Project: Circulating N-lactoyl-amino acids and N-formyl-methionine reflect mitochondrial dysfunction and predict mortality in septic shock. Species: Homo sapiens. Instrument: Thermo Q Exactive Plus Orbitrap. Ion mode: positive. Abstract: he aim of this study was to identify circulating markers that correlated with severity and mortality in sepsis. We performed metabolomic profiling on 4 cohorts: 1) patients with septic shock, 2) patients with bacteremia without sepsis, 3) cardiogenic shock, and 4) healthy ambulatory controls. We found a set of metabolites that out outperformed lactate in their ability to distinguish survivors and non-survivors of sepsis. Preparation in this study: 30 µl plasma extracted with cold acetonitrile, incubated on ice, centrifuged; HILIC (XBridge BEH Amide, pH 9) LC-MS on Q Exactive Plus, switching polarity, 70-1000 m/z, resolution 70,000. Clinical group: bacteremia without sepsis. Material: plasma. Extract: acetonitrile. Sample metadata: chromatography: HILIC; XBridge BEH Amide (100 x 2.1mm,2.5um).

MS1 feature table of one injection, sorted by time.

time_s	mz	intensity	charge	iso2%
432	196.126	4.1e4	-	-
434	302.135	4.5e5	1	-
434	226.116	8.9e4	-	-
434	281.049	7.3e4	-	-
434	446.136	5.5e4	-	-
434	472.986	5.3e4	-	-
434	158.081	4.8e4	-	-
434	386.124	4.6e4	-	-
434	196.108	4.1e4	-	-
435	276.156	2.4e5	-	-
435	389.973	1.2e5	-	-
435	300.092	5.9e4	-	-
435	178.107	5.7e4	-	-
435	298.138	5.3e4	-	-
435	251.160	4.1e4	-	-
436	262.051	5.4e4	-	-
436	111.075	4.7e4	-	-
437	184.074	8.2e5	1	-
437	185.033	9.0e4	-	-
437	206.055	6.4e4	-	-
437	370.074	5.9e4	-	-
437	290.171	5.3e4	-	-
437	198.085	4.7e4	-	-
439	232.141	5.2e4	-	-
439	155.043	3.8e4	-	-
443	288.167	2.0e5	1	-
443	169.058	1.7e5	-	-
443	178.059	8.7e4	-	-
443	263.160	7.7e4	-	-
443	288.088	4.2e4	-	-
444	279.155	1.5e5	-	-
444	290.146	1.5e5	-	-
448	276.156	2.7e5	1	-
448	262.140	7.7e4	-	-
448	254.975	4.3e4	-	-
450	234.918	8.0e4	-	-
450	250.892	3.9e4	-	-
452	172.108	8.1e4	-	-
452	203.053	3.8e4	-	-
453	188.116	8.2e4	-	-
453	375.224	5.4e4	-	-
453	203.138	5.1e4	-	-
454	71.060	4.9e4	-	-
455	88.076	4.8e5	-	-
455	204.148	3.2e5	-	-
455	164.074	1.4e5	-	-
455	158.129	9.3e4	-	-
455	142.939	7.5e4	-	-
455	244.166	6.1e4	-	-
455	457.022	5.6e4	-	-
455	259.140	4.8e4	-	-
455	225.132	3.9e4	-	-
457	128.954	1.2e6	1	-
457	164.930	4.8e5	-	-
457	399.145	2.1e5	1	-
457	236.998	1.4e5	-	-
457	186.912	1.3e5	-	-
457	168.946	1.0e5	-	-
457	164.921	8.6e4	-	-
457	78.956	5.9e4	-	-
457	202.886	4.9e4	-	-
457	258.980	4.3e4	-	-
458	184.920	5.5e4	-	-
459	154.061	3.7e4	-	-
461	160.902	5.5e4	-	-
461	226.905	4.4e4	-	-
462	860.301	4.2e4	-	-
465	218.150	1.2e5	-	-
468	188.140	3.0e5	-	-
472	128.954	1.1e6	-	-
472	142.948	8.0e5	-	-
472	164.930	5.3e5	-	-
472	88.076	4.7e5	-	-
472	144.928	3.9e5	-	-
472	220.926	1.8e5	-	-
472	289.151	1.7e5	1	-
472	180.904	1.6e5	-	-
472	262.907	1.4e5	-	-
472	339.038	1.1e5	-	-
472	239.001	9.0e4	-	-
472	214.032	7.7e4	-	-
472	242.907	6.9e4	-	-
472	284.889	5.9e4	-	-
472	361.020	5.8e4	-	-
472	306.659	5.3e4	-	-
472	263.056	5.0e4	-	-
472	300.892	5.0e4	-	-
472	132.077	4.5e4	-	-
472	279.686	4.4e4	-	-
472	465.968	4.1e4	-	-
472	236.899	4.0e4	-	-
472	340.884	4.0e4	-	-
472	487.950	3.9e4	-	-
474	75.055	4.9e5	-	-
474	221.150	2.5e5	1	-
474	278.881	3.9e4	-	-
475	293.171	4.0e4	-	-
476	204.134	1.0e5	-	-
476	239.139	4.4e4	-	-
477	174.124	1.1e5	-	-
477	144.113	8.5e4	-	-
477	190.132	7.9e4	-	-
477	260.172	4.8e4	-	-
479	70.065	2.1e5	-	-
480	158.092	3.6e5	-	-
481	117.074	2.1e5	-	-
482	70.065	5.5e5	1	-
482	157.108	1.6e5	-	-
482	129.113	1.1e5	-	-
482	148.108	8.9e4	-	-
482	520.121	8.4e4	-	-
482	132.077	5.4e4	-	-
482	513.152	5.4e4	-	-
482	187.126	5.2e4	-	-
482	259.076	4.8e4	-	-
482	297.020	4.5e4	-	-
482	511.173	4.0e4	-	-
482	257.039	3.9e4	-	-
482	564.084	3.9e4	-	-
484	219.083	7.2e5	-	-
484	84.044	2.8e5	-	-
484	112.087	2.7e5	-	-
484	175.144	2.5e5	-	-
484	145.108	2.3e5	-	-
484	235.057	1.9e5	-	-
484	295.078	1.9e5	-	-
484	84.081	1.2e5	-	-
484	179.090	1.1e5	-	-
484	241.065	9.5e4	-	-
484	491.169	8.0e4	-	-
484	175.151	7.9e4	-	-
484	146.093	6.6e4	-	-
484	333.034	6.4e4	-	-
484	415.176	6.2e4	-	-
484	275.038	5.8e4	-	-
484	325.047	5.4e4	-	-
484	287.244	4.9e4	-	-
484	437.016	4.5e4	-	-
484	175.074	4.3e4	-	-
484	131.095	4.1e4	-	-
484	125.082	3.9e4	-	-
485	349.230	9.2e5	1	-
485	88.076	5.3e5	-	-
485	74.097	4.3e5	-	-
485	371.212	3.5e5	1	-
485	213.075	3.5e5	1	-
485	175.102	1.7e5	-	-
485	177.061	1.6e5	-	-
485	175.195	1.1e5	-	-
485	114.103	1.1e5	-	-
485	393.194	1.0e5	-	-
485	489.191	8.8e4	1	-
485	253.096	7.5e4	-	-
485	542.103	7.2e4	-	-
485	87.079	6.8e4	-	-
485	174.088	4.7e4	-	-
485	395.037	4.0e4	-	-
485	373.055	4.0e4	-	-
486	158.092	9.6e5	-	-
486	175.125	8.2e5	-	-
486	246.181	7.2e5	1	-
486	175.129	5.6e5	-	-
486	175.107	3.7e5	-	-
486	104.071	2.9e5	-	-
486	175.134	2.0e5	-	-
486	173.103	6.8e4	-	-
486	132.077	4.5e4	-	-
487	102.091	6.0e5	-	-
487	146.081	7.2e4	-	-
487	170.118	4.0e4	-	-
489	191.139	1.0e6	1	-
489	70.065	6.7e5	-	-
489	252.134	2.3e5	-	-
489	157.108	1.9e5	-	-
489	155.079	1.8e5	-	-
489	173.863	1.6e5	-	-
489	176.389	1.6e5	-	-
489	98.060	1.1e5	-	-
489	85.076	1.0e5	-	-
489	73.063	1.0e5	-	-
489	97.076	8.5e4	-	-
489	131.129	6.7e4	-	-
489	387.170	6.7e4	-	-
489	111.092	6.2e4	-	-
489	345.148	5.9e4	-	-
489	225.207	5.1e4	-	-
489	128.082	5.0e4	-	-
489	321.224	5.0e4	-	-
489	213.121	4.6e4	-	-
489	343.206	4.2e4	-	-
490	129.102	5.5e5	-	-
490	289.053	2.7e5	-	-
490	147.106	1.6e5	-	-
490	365.188	1.3e5	1	-
490	192.080	1.2e5	-	-
490	485.145	8.7e4	-	-
490	159.096	7.6e4	-	-
490	130.081	7.5e4	-	-
490	161.135	6.3e4	-	-
490	463.161	5.9e4	-	-
